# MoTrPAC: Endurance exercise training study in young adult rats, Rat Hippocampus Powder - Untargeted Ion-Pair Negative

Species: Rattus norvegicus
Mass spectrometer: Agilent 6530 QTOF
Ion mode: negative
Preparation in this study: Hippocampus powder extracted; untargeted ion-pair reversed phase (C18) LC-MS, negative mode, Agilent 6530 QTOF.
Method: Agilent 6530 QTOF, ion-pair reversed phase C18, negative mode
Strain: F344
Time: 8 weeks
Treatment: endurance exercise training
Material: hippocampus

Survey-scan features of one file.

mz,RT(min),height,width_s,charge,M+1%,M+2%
1085.594,10.69,1.0e3,8,1,59,-
891.108,10.71,2.1e3,7,1,44,-
533.174,10.71,1.4e3,6,-,-,-
463.114,10.71,1.2e3,6,-,-,-
1013.192,10.72,4.8e3,7,1,45,27
1035.174,10.72,2.7e3,7,1,28,18
828.114,10.72,2.0e3,6,1,43,-
1057.155,10.72,1.3e3,6,1,52,-
771.072,10.72,1.1e3,7,-,-,-
869.127,10.74,1.8e3,7,1,60,-
976.086,10.74,1.0e3,6,1,39,-
482.963,10.76,1.1e3,9,-,-,-
621.038,10.77,2.8e3,8,1,22,-
1096.578,10.77,1.1e3,5,1,105,31
1050.127,10.81,1.5e3,5,1,63,-
1072.109,10.81,1.4e3,4,-,-,-
707.078,10.82,4.0e3,6,1,27,-
638.031,10.82,3.6e3,7,1,34,-
1006.166,10.82,3.4e3,5,1,42,-
1028.147,10.82,3.1e3,5,1,31,-
302.052,10.82,2.6e3,7,1,17,-
882.976,10.82,1.2e3,5,-,-,-
896.328,10.82,1.1e3,5,-,-,-
879.967,10.82,1.1e3,7,-,-,-
777.052,10.82,1.0e3,6,-,-,-
775.179,10.82,1.0e3,5,-,-,-
1192.091,10.84,2.9e3,6,1,41,17
342.044,10.84,2.4e3,7,1,23,-
432.126,10.84,2.2e3,6,-,-,-
755.073,10.84,2.0e3,7,-,-,-
827.059,10.84,1.6e3,6,1,35,-
914.986,10.84,1.4e3,9,-,-,-
893.002,10.86,2.7e3,7,-,-,-
1034.966,10.87,4.1e3,7,1,37,17
744.083,10.87,2.0e3,8,1,28,-
587.980,10.87,1.7e3,6,-,-,-
739.203,10.87,1.2e3,7,-,-,-
776.110,10.87,1.1e3,9,-,-,-
750.133,10.87,1.1e3,7,-,-,-
612.947,10.89,3.4e3,7,1,12,-
1056.949,10.89,3.2e3,9,1,31,-
549.954,10.89,1.3e3,12,-,-,-
549.950,10.91,1.8e3,9,-,-,-
1078.927,10.91,1.8e3,7,1,45,-
561.907,10.91,1.1e3,7,-,-,-
719.907,10.92,1.1e3,12,-,-,-
768.182,10.94,1.5e3,6,-,-,-
634.929,10.94,1.3e3,12,-,-,-
674.028,10.97,1.9e3,7,1,34,-
662.217,11.04,1.1e3,8,-,-,-
462.191,11.12,1.0e3,11,-,-,-
611.144,11.15,1.3e3,6,-,-,-
194.989,11.20,3.0e3,6,-,-,-
178.977,11.20,2.5e3,8,-,-,-
130.993,11.20,1.7e3,6,-,-,-
241.010,11.20,1.5e3,10,-,-,-
443.182,11.20,1.4e3,10,1,35,-
131.945,11.20,1.1e3,31,-,-,-
395.149,11.20,9.8e2,13,-,-,-
84.991,11.22,2.1e3,6,-,-,-
112.986,11.24,2.8e3,10,-,-,-
1159.102,11.27,4.6e3,8,1,40,31
838.128,11.27,3.1e3,7,1,38,-
1146.067,11.27,3.0e3,9,1,48,35
226.995,11.27,1.6e3,13,-,-,-
1109.124,11.27,1.3e3,5,1,35,-
1168.050,11.27,1.0e3,9,1,52,-
1127.095,11.29,1.8e3,7,1,47,42
377.190,11.29,1.5e3,9,-,-,-
1082.167,11.29,1.3e3,6,2,147,-
535.084,11.30,1.2e3,7,2,47,-
1149.074,11.30,1.0e3,10,-,-,-
161.914,11.32,1.4e3,16,-,-,-
940.623,11.32,1.3e3,6,-,-,-
209.005,11.32,1.3e3,4,-,-,-
100.934,11.34,1.7e3,17,-,-,-
132.924,11.35,3.0e3,38,-,-,-
999.321,11.35,2.1e3,5,1,45,-
982.024,11.37,2.5e3,12,-,-,-
892.072,11.37,1.6e3,7,1,36,-
1106.279,11.37,1.3e3,8,1,36,-
886.062,11.37,1.1e3,6,-,-,-
1149.981,11.39,4.6e3,7,1,33,22
930.027,11.39,1.3e3,7,1,42,-
1084.296,11.39,1.1e3,8,-,-,-
908.047,11.39,1.1e3,7,-,-,-
116.928,11.39,9.8e2,12,-,-,-
852.085,11.47,4.9e3,7,1,22,14
937.058,11.47,4.1e3,6,1,30,-
915.077,11.47,2.8e3,6,1,31,24
1022.036,11.47,2.5e3,7,1,36,20
1191.991,11.47,1.3e3,7,-,-,-
59.015,11.50,2.3e3,22,-,-,-
913.912,11.50,1.8e3,5,2,65,-
1055.347,11.50,1.2e3,7,1,51,-
339.302,11.52,1.3e3,9,-,-,-
910.151,11.52,1.2e3,6,-,-,-
259.001,11.52,1.1e3,20,-,-,-
372.214,11.54,2.9e3,9,-,-,-
366.266,11.55,4.0e3,8,-,-,-
399.322,11.55,2.8e3,8,-,-,-
402.298,11.55,1.8e3,11,1,30,-
612.250,11.57,2.7e3,7,1,34,16
162.999,11.57,9.8e2,5,-,-,-
212.979,11.65,5.0e3,6,-,-,-
168.990,11.65,2.8e3,8,-,-,-
477.184,11.65,2.4e3,8,-,-,-
571.852,11.65,1.1e3,11,-,-,-
784.149,11.72,1.1e3,5,-,-,-
822.134,11.80,1.5e3,6,1,38,-
357.312,11.82,1.6e3,7,-,-,-
485.334,11.82,1.1e3,10,1,48,-
339.302,11.92,3.9e3,8,1,26,-
115.921,11.92,1.6e3,31,-,-,-
180.990,11.92,9.8e2,16,-,-,-
244.986,11.95,2.0e3,13,-,-,-
1081.720,11.95,1.6e3,30,-,-,-
343.260,11.99,1.2e3,9,-,-,-
656.831,12.04,1.7e3,38,-,-,-
996.742,12.09,2.0e3,18,-,-,-
826.787,12.09,1.9e3,34,-,-,-
316.921,12.10,1.7e3,46,-,-,-
432.271,12.12,2.7e3,11,1,37,-
911.764,12.12,1.8e3,39,-,-,-
1166.696,12.12,1.7e3,19,-,-,-
357.312,12.12,1.3e3,12,-,-,-
1141.342,12.14,3.3e3,7,1,45,33
741.808,12.14,2.3e3,33,-,-,-
836.148,12.14,2.0e3,9,1,38,-
1163.324,12.14,1.7e3,7,1,56,-
486.876,12.14,1.3e3,23,-,-,-
808.598,12.14,1.2e3,28,-,-,-
1185.305,12.14,9.8e2,7,-,-,-
401.899,12.15,1.8e3,19,-,-,-
571.854,12.17,2.0e3,25,-,-,-
131.945,12.17,1.3e3,5,-,-,-
469.029,12.19,2.2e3,8,-,-,-
387.027,12.19,2.2e3,7,-,-,-
556.984,12.20,1.5e3,6,-,-,-
595.996,12.20,1.3e3,5,-,-,-
276.992,12.20,1.2e3,11,-,-,-
551.035,12.22,1.5e3,10,-,-,-
390.000,12.22,1.0e3,17,-,-,-
217.003,12.24,1.3e3,20,-,-,-
629.993,12.24,1.2e3,13,-,-,-
627.020,12.25,1.9e3,12,-,-,-
671.981,12.25,1.3e3,11,-,-,-
389.240,12.25,1.3e3,12,-,-,-
383.984,12.25,1.1e3,15,-,-,-
463.013,12.27,3.5e3,17,-,-,-
430.327,12.27,1.5e3,10,-,-,-
498.986,12.27,1.4e3,7,-,-,-
592.954,12.27,1.0e3,10,-,-,-
709.017,12.27,9.8e2,12,-,-,-
299.004,12.27,9.8e2,16,-,-,-
545.016,12.29,2.4e3,9,1,27,-
465.987,12.29,2.1e3,16,-,-,-
381.009,12.29,1.5e3,13,-,-,-
589.978,12.29,1.3e3,21,-,-,-
456.996,12.29,1.3e3,9,-,-,-
507.976,12.29,1.3e3,25,-,-,-
262.977,12.29,1.2e3,8,-,-,-
219.977,12.29,1.1e3,13,-,-,-
669.008,12.30,1.6e3,19,-,-,-
621.002,12.30,1.4e3,10,1,39,-
580.988,12.30,1.3e3,11,-,-,-
422.999,12.30,1.2e3,16,-,-,-
225.927,12.32,3.3e3,15,-,-,-
538.998,12.32,1.6e3,10,-,-,-
662.992,12.32,1.2e3,10,-,-,-
505.003,12.34,2.0e3,19,-,-,-
583.961,12.34,1.3e3,9,-,-,-
374.993,12.34,1.3e3,14,-,-,-
468.961,12.34,1.2e3,9,-,-,-
550.966,12.34,1.1e3,14,-,-,-
744.995,12.34,1.0e3,8,-,-,-
547.990,12.35,2.0e3,15,-,-,-
587.004,12.35,2.0e3,18,-,-,-
299.007,12.35,1.2e3,22,-,-,-
310.904,12.35,1.2e3,11,-,-,-
143.991,12.39,1.2e3,6,-,-,-
1181.371,12.42,1.0e3,6,-,-,-
905.746,12.47,1.2e3,26,-,-,-
414.261,12.50,2.5e3,9,-,-,-
231.944,12.52,1.4e3,22,-,-,-
294.983,12.55,1.1e3,7,-,-,-
879.387,12.59,1.0e3,6,2,93,-
484.376,12.63,1.1e3,10,-,-,-
990.726,12.67,1.0e3,16,-,-,-
659.042,12.70,1.1e3,5,-,-,-
511.022,12.72,1.0e3,27,-,-,-
636.013,12.77,1.3e3,15,-,-,-
783.053,12.78,1.1e3,10,-,-,-
635.042,12.78,1.1e3,14,-,-,-
474.235,12.82,1.4e3,6,-,-,-
709.040,12.82,1.3e3,16,-,-,-
703.031,12.83,1.1e3,22,-,-,-
425.339,12.85,1.4e3,10,-,-,-
577.035,12.87,1.1e3,10,-,-,-
671.044,12.88,1.7e3,7,-,-,-
541.031,12.88,1.1e3,26,-,-,-
803.048,12.88,1.0e3,13,-,-,-
675.027,12.90,1.3e3,16,-,-,-
661.019,12.92,1.2e3,8,-,-,-
689.028,12.92,1.2e3,18,-,-,-
643.037,12.93,1.5e3,8,-,-,-
763.047,12.93,1.4e3,8,-,-,-
663.034,12.93,1.4e3,9,-,-,-
603.042,12.93,1.2e3,14,-,-,-
749.058,12.93,1.1e3,5,-,-,-
759.019,12.93,1.0e3,8,-,-,-
623.045,12.95,1.1e3,15,-,-,-
655.038,12.95,1.1e3,8,-,-,-
797.046,12.95,1.1e3,9,-,-,-
667.036,12.97,1.4e3,11,-,-,-
665.040,12.98,1.3e3,13,-,-,-
577.029,12.98,1.0e3,7,-,-,-
789.040,12.98,1.0e3,11,-,-,-
558.328,13.00,2.5e3,7,-,-,-
555.353,13.00,1.6e3,6,-,-,-
593.024,13.00,1.6e3,15,-,-,-
725.027,13.00,1.2e3,15,-,-,-
428.277,13.00,1.2e3,6,-,-,-
597.033,13.02,1.6e3,16,-,-,-
649.034,13.02,1.5e3,12,-,-,-
759.034,13.02,1.5e3,6,-,-,-
611.033,13.03,1.6e3,7,-,-,-
595.034,13.03,1.5e3,13,-,-,-
636.024,13.03,1.1e3,9,-,-,-
737.027,13.05,1.4e3,12,-,-,-
843.039,13.07,1.1e3,13,-,-,-
573.036,13.07,1.0e3,13,-,-,-
401.337,13.08,1.6e3,11,-,-,-
579.034,13.08,1.3e3,22,-,-,-
729.058,13.10,1.3e3,7,-,-,-
385.272,13.10,1.3e3,5,-,-,-
833.055,13.10,1.3e3,8,-,-,-
831.042,13.10,1.3e3,13,-,-,-
615.039,13.12,1.6e3,14,-,-,-
583.029,13.12,1.5e3,8,-,-,-
785.046,13.12,1.4e3,22,-,-,-
891.045,13.12,1.3e3,20,-,-,-
660.035,13.12,1.1e3,11,-,-,-
811.025,13.12,1.0e3,7,-,-,-
112.986,13.13,1.8e3,5,-,-,-
673.038,13.13,1.6e3,24,-,-,-
569.020,13.13,1.2e3,8,-,-,-
571.032,13.13,1.0e3,11,-,-,-
375.179,13.15,2.4e3,6,-,-,-
731.031,13.15,1.4e3,9,-,-,-
513.991,13.15,1.1e3,25,-,-,-
378.154,13.17,4.1e3,6,-,-,-
356.172,13.17,3.6e3,6,-,-,-
293.176,13.17,3.3e3,7,-,-,-
693.040,13.17,1.6e3,8,-,-,-
755.040,13.17,1.5e3,17,-,-,-
716.056,13.17,1.2e3,12,-,-,-
951.055,13.17,1.1e3,13,-,-,-
650.040,13.17,1.0e3,15,-,-,-
751.035,13.18,1.9e3,9,-,-,-
627.042,13.18,1.6e3,10,-,-,-
625.038,13.18,1.3e3,32,-,-,-
770.047,13.18,1.0e3,6,-,-,-
545.023,13.18,9.9e2,9,-,-,-
741.041,13.20,2.0e3,26,-,-,-
601.030,13.20,1.9e3,30,-,-,-
681.031,13.20,1.8e3,15,-,-,-
789.042,13.20,1.7e3,8,-,-,-
687.040,13.20,1.7e3,21,1,71,-
833.039,13.20,1.6e3,13,-,-,-
855.039,13.20,1.6e3,12,-,-,-
639.042,13.20,1.5e3,18,-,-,-
703.036,13.20,1.5e3,5,1,61,-
897.032,13.20,1.4e3,9,-,-,-
565.023,13.20,1.4e3,9,-,-,-
605.036,13.20,1.3e3,14,-,-,-
553.020,13.20,1.2e3,9,-,-,-
559.023,13.20,1.2e3,24,-,-,-
640.041,13.20,1.1e3,17,-,-,-
803.047,13.22,1.8e3,9,-,-,-
893.060,13.22,1.5e3,6,-,-,-
861.036,13.22,1.2e3,11,-,-,-
505.007,13.22,1.2e3,25,-,-,-
636.015,13.22,1.2e3,18,-,-,-
231.944,13.23,2.2e3,9,-,-,-
667.037,13.23,1.7e3,8,-,-,-
699.043,13.23,1.7e3,22,-,-,-
821.050,13.23,1.7e3,20,-,-,-
837.042,13.23,1.6e3,20,-,-,-
791.037,13.23,1.6e3,21,-,-,-
623.036,13.23,1.6e3,21,-,-,-
885.045,13.23,1.5e3,19,-,-,-
827.038,13.23,1.4e3,15,-,-,-
883.041,13.23,1.3e3,19,-,-,-
561.028,13.23,1.1e3,18,-,-,-
632.029,13.23,1.1e3,15,-,-,-
686.028,13.23,1.1e3,18,-,-,-
638.034,13.23,1.1e3,10,-,-,-
633.036,13.25,2.0e3,31,-,-,-
593.028,13.25,2.0e3,28,1,43,88
655.042,13.25,1.8e3,13,-,-,-
663.031,13.25,1.8e3,19,-,-,-
583.027,13.25,1.5e3,13,-,-,-
712.034,13.25,1.4e3,14,-,-,-
925.044,13.25,1.3e3,12,-,-,-
589.029,13.25,1.2e3,22,-,-,-
782.048,13.25,1.2e3,10,-,-,-
573.033,13.25,1.1e3,8,-,-,-
519.025,13.25,1.1e3,24,-,-,-
527.021,13.25,9.9e2,18,-,-,-
743.035,13.27,2.1e3,18,-,-,-
671.045,13.27,1.9e3,18,-,-,-
801.050,13.27,1.9e3,13,-,-,-
639.031,13.27,1.8e3,37,-,-,-
799.048,13.27,1.7e3,18,-,-,-
583.036,13.27,1.6e3,12,-,-,-
827.053,13.27,1.5e3,8,1,56,87
881.046,13.27,1.4e3,18,-,-,-
658.036,13.27,1.2e3,17,-,-,-
715.041,13.28,2.4e3,20,-,-,-
719.031,13.28,2.1e3,10,-,-,-
867.043,13.28,1.8e3,18,-,-,-
775.041,13.28,1.6e3,20,-,-,-
911.038,13.28,1.4e3,14,-,-,-
611.040,13.28,1.3e3,9,-,-,-
678.030,13.28,1.3e3,8,-,-,-
626.031,13.28,1.2e3,15,-,-,-
563.034,13.28,1.2e3,15,-,-,-
654.034,13.28,1.1e3,30,-,-,-
637.024,13.30,2.4e3,37,-,-,-
629.034,13.30,2.0e3,22,-,-,-
651.037,13.30,1.9e3,35,-,-,-
953.048,13.30,1.7e3,33,-,-,-
903.047,13.30,1.6e3,9,-,-,-
601.020,13.30,1.5e3,8,-,-,-
387.025,13.30,1.3e3,36,-,-,-
919.046,13.30,1.3e3,15,-,-,-
676.034,13.30,1.2e3,8,-,-,-
722.027,13.30,1.2e3,6,-,-,-
931.038,13.30,1.2e3,6,-,-,-
614.029,13.30,1.2e3,24,-,-,-
535.016,13.30,1.2e3,9,-,-,-
533.025,13.30,1.1e3,14,-,-,-
732.045,13.30,1.1e3,13,-,-,-
663.025,13.32,2.4e3,27,-,-,-
647.043,13.32,2.1e3,16,-,-,-
655.033,13.32,2.1e3,19,-,-,-
645.030,13.32,1.9e3,56,-,-,-
596.000,13.32,1.4e3,52,-,-,-
694.042,13.32,1.3e3,21,-,-,-
628.040,13.32,1.2e3,12,-,-,-
541.019,13.32,1.2e3,10,-,-,-
537.019,13.32,1.2e3,17,-,-,-
860.042,13.32,1.1e3,15,-,-,-
939.061,13.32,1.1e3,11,-,-,-
760.038,13.32,1.1e3,12,-,-,-
965.063,13.32,1.0e3,7,-,-,-
634.049,13.32,9.9e2,11,-,-,-
809.035,13.33,2.0e3,16,-,-,-
827.039,13.33,1.6e3,5,-,-,-
905.050,13.33,1.3e3,21,-,-,-
915.058,13.33,1.3e3,14,-,-,-
710.040,13.33,1.2e3,19,-,-,-
624.028,13.33,1.2e3,28,-,-,-
927.049,13.33,1.2e3,9,-,-,-
662.026,13.33,1.1e3,10,-,-,-
702.047,13.33,1.1e3,14,-,-,-
971.065,13.33,1.0e3,15,-,-,-
821.395,13.35,3.7e3,7,1,46,-
659.034,13.35,2.3e3,24,-,-,-
675.037,13.35,2.3e3,27,-,-,-
705.043,13.35,2.1e3,30,1,54,-
873.040,13.35,2.1e3,12,-,-,-
629.030,13.35,2.0e3,24,-,-,-
677.034,13.35,1.9e3,23,-,-,-
607.034,13.35,1.7e3,34,-,-,-
571.018,13.35,1.7e3,18,-,-,-
577.030,13.35,1.6e3,26,-,-,-
653.037,13.35,1.6e3,47,-,-,-
567.020,13.35,1.5e3,20,-,-,-
696.046,13.35,1.5e3,7,-,-,-
463.009,13.35,1.3e3,5,-,-,-
927.061,13.35,1.3e3,34,-,-,-
555.017,13.35,1.2e3,9,-,-,-
575.018,13.35,1.2e3,22,-,-,-
652.032,13.35,1.1e3,10,-,-,-
565.025,13.35,1.0e3,11,-,-,-
402.297,13.35,1.0e3,11,-,-,-
669.033,13.37,2.6e3,40,-,-,-
729.050,13.37,2.1e3,18,-,-,-
623.025,13.37,1.8e3,14,-,-,-
728.036,13.37,1.7e3,8,-,-,-
879.051,13.37,1.7e3,23,-,-,-
569.026,13.37,1.5e3,31,-,-,-
690.042,13.37,1.3e3,24,-,-,-
955.055,13.37,1.2e3,40,-,-,-
758.058,13.37,1.1e3,8,-,-,-
961.068,13.37,1.1e3,11,-,-,-
755.043,13.38,2.3e3,24,-,-,-
745.039,13.38,2.1e3,21,1,59,-
